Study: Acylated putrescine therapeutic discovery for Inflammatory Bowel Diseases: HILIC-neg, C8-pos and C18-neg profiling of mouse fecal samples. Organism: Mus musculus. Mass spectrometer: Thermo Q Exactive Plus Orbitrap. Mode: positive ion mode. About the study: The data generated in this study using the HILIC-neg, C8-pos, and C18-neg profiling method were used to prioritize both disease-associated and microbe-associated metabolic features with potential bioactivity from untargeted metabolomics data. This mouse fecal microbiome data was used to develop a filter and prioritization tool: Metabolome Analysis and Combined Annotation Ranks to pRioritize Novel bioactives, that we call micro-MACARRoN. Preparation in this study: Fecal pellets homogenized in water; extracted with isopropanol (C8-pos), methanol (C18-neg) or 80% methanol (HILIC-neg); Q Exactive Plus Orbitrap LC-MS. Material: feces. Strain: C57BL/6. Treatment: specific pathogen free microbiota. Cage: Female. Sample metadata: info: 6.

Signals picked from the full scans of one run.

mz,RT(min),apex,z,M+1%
826.671,10.76,9.9e5,1,56
833.584,10.76,6.3e5,1,50
687.627,10.84,3.7e5,-,-
721.626,10.84,3.0e5,-,-
716.669,10.85,4.2e5,-,-
766.650,10.87,3.9e5,1,57
552.572,10.87,6.8e5,1,38
771.605,10.87,3.2e5,-,-
893.721,10.88,4.4e5,1,76
888.765,10.88,6.3e5,1,64
557.527,10.88,3.3e5,-,-
773.620,10.96,1.3e6,1,56
789.594,10.96,3.6e5,1,57
772.613,10.96,3.0e5,-,-
768.665,10.97,1.5e6,1,64
740.676,10.97,3.6e5,-,-
578.587,10.99,5.0e5,1,46
857.583,10.99,3.8e5,-,-
850.670,10.99,3.0e5,-,-
841.609,10.99,1.7e6,-,-
843.617,10.99,3.3e5,-,-
718.685,10.99,3.0e5,1,58
914.780,10.99,5.5e5,1,62
840.602,11.00,4.7e5,-,-
713.550,11.00,3.8e5,1,70
603.441,11.00,3.3e5,1,51
842.613,11.01,9.1e5,-,-
854.680,11.01,8.1e5,1,43
645.487,11.01,4.8e5,1,40
467.315,11.01,4.0e5,1,33
577.425,11.01,3.5e5,1,51
399.252,11.01,3.5e5,-,-
425.305,11.01,3.0e5,-,-
853.681,11.01,7.8e5,-,-
535.378,11.02,4.5e5,1,41
897.694,11.03,1.3e6,-,-
898.697,11.05,7.5e5,1,36
903.663,11.10,3.8e5,1,57
897.752,11.10,3.2e5,1,35
896.748,11.11,4.8e5,-,-
667.660,11.13,4.1e5,1,50
792.708,11.13,3.3e5,1,65
689.642,11.13,7.0e5,1,56
409.383,11.13,3.3e5,-,-
495.308,11.15,3.8e5,-,-
868.739,11.18,1.1e6,1,58
873.695,11.18,8.5e5,1,60
906.260,11.18,1.2e6,1,85
306.277,11.19,5.4e5,-,-
353.266,11.19,2.9e5,-,-
278.245,11.20,3.3e5,-,-
818.724,11.21,7.0e5,1,58
408.309,11.21,6.4e5,-,-
361.327,11.21,6.0e5,-,-
823.679,11.22,5.0e5,1,57
915.683,11.26,1.8e6,1,64
768.707,11.28,8.0e5,1,52
773.663,11.28,3.6e5,1,48
858.754,11.31,4.1e5,1,43
856.740,11.31,3.6e5,-,-
849.695,11.31,1.4e6,1,57
882.756,11.32,3.5e5,1,59
799.679,11.35,5.4e5,1,48
794.723,11.36,8.4e5,1,55
711.605,11.37,5.6e5,1,51
891.683,11.38,1.4e6,1,61
706.649,11.38,1.1e6,1,47
409.383,11.38,5.4e5,1,35
780.665,11.41,6.9e5,1,57
787.578,11.42,3.4e5,1,64
782.723,11.43,5.6e5,1,55
825.694,11.43,1.5e6,1,56
834.754,11.43,4.2e5,-,-
789.688,11.44,5.6e5,1,62
784.732,11.44,1.6e6,1,67
858.754,11.45,1.1e6,-,-
859.758,11.47,6.5e5,-,-
330.336,11.47,5.9e5,1,23
879.743,11.47,5.8e5,1,46
938.794,11.47,4.5e5,1,47
695.690,11.47,4.0e5,1,44
937.796,11.49,3.1e5,-,-
920.769,11.50,4.0e5,1,65
860.769,11.52,1.1e6,1,56
867.683,11.53,5.4e5,1,58
664.603,11.54,5.3e5,-,-
696.665,11.54,3.9e5,1,57
669.558,11.54,3.3e5,1,42
687.605,11.55,1.2e6,1,50
884.770,11.55,6.7e5,1,69
889.726,11.55,3.3e5,1,59
801.694,11.57,8.3e5,1,59
786.747,11.57,4.1e5,-,-
810.753,11.57,3.3e5,-,-
834.754,11.60,4.8e5,1,74
855.744,11.60,4.7e5,1,46
914.791,11.60,3.5e5,-,-
939.694,11.61,3.0e5,1,64
279.159,11.61,4.4e5,-,-
316.321,11.61,1.2e6,-,-
304.284,11.61,4.3e5,-,-
863.691,11.62,1.7e6,1,66
431.352,11.63,3.7e5,1,33
842.701,11.64,1.5e6,1,62
894.733,11.64,1.2e6,1,79
327.008,11.64,3.1e5,-,-
847.657,11.64,1.3e6,1,58
708.665,11.64,1.1e6,1,56
713.619,11.64,3.2e5,-,-
683.573,11.65,3.1e5,1,58
825.674,11.65,9.7e5,1,72
980.277,11.66,9.9e5,1,89
704.633,11.66,5.4e5,1,48
381.351,11.66,3.5e5,1,36
695.573,11.66,3.5e5,-,-
827.710,11.66,1.4e6,1,63
690.618,11.66,7.4e5,1,52
836.769,11.66,5.4e5,-,-
658.649,11.67,3.8e5,1,57
837.772,11.68,3.5e5,-,-
860.769,11.68,8.3e5,1,70
922.784,11.68,4.6e5,1,63
882.763,11.70,3.4e5,1,34
678.618,11.70,8.4e5,-,-
881.758,11.70,3.2e5,-,-
679.621,11.72,4.7e5,-,-
810.754,11.74,8.4e5,1,58
1066.322,11.74,3.6e5,-,-
1066.656,11.74,3.3e5,1,35
886.785,11.76,1.5e6,1,65
869.699,11.76,1.3e6,1,61
924.800,11.76,1.2e6,-,-
329.005,11.76,3.0e5,-,-
925.804,11.77,6.7e5,1,35
891.741,11.78,4.4e5,1,56
929.756,11.79,3.9e5,1,66
680.634,11.80,8.4e5,1,53
862.855,11.80,3.6e5,1,74
836.770,11.82,4.0e5,1,63
883.735,11.84,3.3e5,-,-
718.650,11.87,3.0e5,-,-
845.700,11.89,4.0e5,1,45
838.785,11.89,9.7e5,1,62
397.383,11.89,5.3e5,1,36
710.681,11.89,2.9e5,1,69
862.785,11.92,8.1e5,1,68
921.730,11.93,1.8e6,1,72
289.293,11.93,7.6e5,-,-
711.604,11.94,1.4e6,1,59
720.665,11.94,6.1e5,1,69
708.656,11.96,6.0e5,-,-
871.715,11.99,6.9e5,1,64
857.748,12.02,1.2e6,1,42
647.574,12.02,6.1e5,1,43
642.619,12.02,3.5e5,-,-
940.833,12.02,3.1e5,-,-
931.772,12.02,1.1e6,1,74
853.797,12.02,1.3e6,1,28
718.650,12.02,3.5e5,1,59
817.707,12.04,3.3e5,1,63
838.785,12.06,4.6e5,1,58
897.730,12.07,1.3e6,1,60
668.634,12.10,1.5e6,1,51
673.589,12.10,9.6e5,1,58
713.619,12.12,3.8e5,1,49
725.620,12.14,1.2e6,1,54
735.684,12.14,3.0e5,1,29
1055.297,12.15,6.5e5,-,-
870.712,12.16,1.1e6,1,69
875.667,12.16,5.5e5,1,65
734.680,12.16,4.7e5,-,-
1057.295,12.16,3.5e5,1,64
1054.296,12.17,6.0e5,-,-
855.814,12.17,4.3e5,1,35
923.745,12.17,8.6e5,1,60
1056.295,12.17,5.5e5,-,-
683.653,12.18,8.2e5,1,32
715.578,12.18,5.7e5,1,51
258.206,12.18,8.6e5,-,-
854.809,12.18,6.2e5,-,-
682.649,12.19,1.6e6,-,-
688.608,12.19,5.0e5,1,28
687.605,12.21,1.1e6,-,-
661.589,12.21,4.2e5,1,44
948.780,12.22,3.3e5,1,66
866.816,12.22,2.9e5,1,71
857.756,12.23,8.3e5,1,60
891.820,12.23,3.0e5,-,-
713.620,12.25,5.7e5,1,59
933.788,12.25,1.4e6,1,68
942.848,12.26,3.0e5,1,65
383.367,12.29,1.3e6,1,29
831.722,12.31,1.4e6,1,69
431.352,12.31,8.9e5,1,26
853.704,12.31,1.1e6,1,64
852.697,12.31,3.3e5,-,-
899.747,12.31,3.0e5,-,-
883.773,12.32,1.6e6,1,63
892.833,12.33,4.1e5,1,59
424.402,12.38,5.0e5,-,-
710.681,12.38,7.8e5,1,63
399.399,12.38,5.0e5,1,33
717.594,12.38,3.4e5,1,55
679.639,12.39,3.7e5,1,54
423.398,12.40,1.4e6,-,-
675.605,12.40,1.2e6,1,47
670.650,12.40,7.0e5,1,51
918.848,12.40,4.8e5,1,67
925.762,12.42,3.0e5,1,71
910.792,12.42,1.3e6,1,32
369.352,12.43,3.3e5,-,-
727.636,12.47,4.0e5,1,54
722.681,12.48,2.9e5,-,-
930.848,12.51,1.6e6,1,68
935.804,12.51,9.7e5,1,61
689.621,12.51,3.2e5,1,48
880.833,12.58,5.1e5,1,64
956.864,12.63,4.6e5,1,74
961.820,12.63,3.1e5,-,-
920.859,12.65,1.2e6,1,72
925.814,12.65,6.9e5,1,68
906.849,12.68,5.4e5,1,66
911.804,12.69,3.0e5,1,79
703.636,12.72,6.9e5,1,53
698.682,12.72,4.3e5,1,56
932.864,12.79,5.7e5,1,75
937.820,12.79,3.6e5,1,72
927.829,12.81,8.8e5,1,65
922.874,12.81,1.4e6,1,78
938.776,12.85,4.6e5,1,77
943.731,12.85,3.9e5,1,71
958.880,12.90,3.6e5,1,59
306.276,13.01,6.9e5,-,-
296.219,13.16,1.2e6,-,-
408.308,13.16,7.5e5,-,-
361.327,13.20,7.1e5,-,-
960.896,13.21,2.9e5,1,69
278.245,13.24,4.0e5,1,21
417.368,13.29,4.9e5,-,-
369.384,13.34,1.8e6,-,-
988.921,13.37,1.8e6,1,77
993.876,13.37,1.2e6,1,75
1002.936,13.37,4.3e5,1,77
237.075,13.43,1.0e6,-,-
344.875,13.48,3.4e5,-,-
238.067,13.49,4.5e5,-,-
220.934,13.49,7.7e5,-,-
246.944,13.49,5.3e5,-,-
418.880,13.49,4.5e5,-,-
288.922,13.52,9.6e5,1,7
409.383,13.52,4.3e5,1,34
282.905,13.54,1.4e6,-,-
995.891,13.54,1.2e6,1,83
370.387,13.54,4.7e5,-,-
1004.952,13.54,3.9e5,1,83
1011.865,13.54,3.1e5,1,73
298.042,13.58,4.6e5,-,-
413.266,13.62,4.2e5,1,22
350.892,13.63,7.2e5,-,-
412.863,13.64,3.3e5,-,-
326.931,13.70,3.5e5,-,-
294.920,13.80,3.4e5,-,-
222.994,13.92,4.6e5,-,-
266.172,14.14,3.5e5,1,18
409.382,14.17,4.3e5,1,33
1070.999,14.31,3.2e5,1,86
1061.938,14.36,4.8e5,1,83
282.905,14.41,4.3e5,1,5
228.933,14.41,3.2e5,-,-
